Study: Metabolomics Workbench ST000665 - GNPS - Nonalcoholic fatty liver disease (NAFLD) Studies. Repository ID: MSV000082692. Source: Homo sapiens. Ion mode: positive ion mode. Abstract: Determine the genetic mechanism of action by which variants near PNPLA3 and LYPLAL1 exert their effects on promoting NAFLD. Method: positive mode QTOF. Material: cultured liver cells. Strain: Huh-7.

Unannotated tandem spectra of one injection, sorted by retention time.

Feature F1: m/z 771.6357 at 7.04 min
strong (>30%): 630.5428
medium (5-30%): 184.0732 342.3084 628.5368 629.5404
weak (<5%): 341.3042 343.3114

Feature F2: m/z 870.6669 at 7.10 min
strong (>30%): 812.6146
medium (5-30%): 184.0735 870.6623

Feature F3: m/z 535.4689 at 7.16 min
strong (>30%): 264.2684 265.2722
medium (5-30%): 252.2668 253.2714 282.2787 283.2864 505.5185 517.5192 535.4618
weak (<5%): 270.2798

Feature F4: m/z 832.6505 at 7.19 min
strong (>30%): 774.6008
medium (5-30%): 184.0739
weak (<5%): 649.5168 773.5081

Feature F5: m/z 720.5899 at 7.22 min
strong (>30%): 184.0733 720.5835
medium (5-30%): 579.5311

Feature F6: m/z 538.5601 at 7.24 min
strong (>30%): 282.2816 283.2830 310.3151 311.3149
medium (5-30%): 254.2490 255.2525 281.2955 299.3060 300.3092 328.3407

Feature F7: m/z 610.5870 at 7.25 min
strong (>30%): 311.2577 312.2621 313.2646 338.2780 575.4948 610.5822
medium (5-30%): 337.2749 339.2831 340.2942 593.5038

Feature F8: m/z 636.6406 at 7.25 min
strong (>30%): 537.5350 636.6411
medium (5-30%): 281.2956 282.2793 299.3050 310.3101
weak (<5%): 254.2490 271.2747 309.3263 327.3384

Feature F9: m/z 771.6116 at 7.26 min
strong (>30%): 630.5519
medium (5-30%): 629.5498
weak (<5%): 184.0738

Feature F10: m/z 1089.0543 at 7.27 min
strong (>30%): 534.5282 537.5339 1089.0576
medium (5-30%): 552.5446
weak (<5%): 282.2848 309.3311 552.5208 793.0706 793.5755 812.6092

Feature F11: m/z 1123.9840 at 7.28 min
strong (>30%): 559.5164
medium (5-30%): 571.5199
weak (<5%): 297.2439 299.2535 535.4707 536.4962 570.4966 570.5395 582.5067 613.4666

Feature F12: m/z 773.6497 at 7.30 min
strong (>30%): 632.5591
medium (5-30%): 184.0738 630.5519 631.5551
weak (<5%): 185.0768
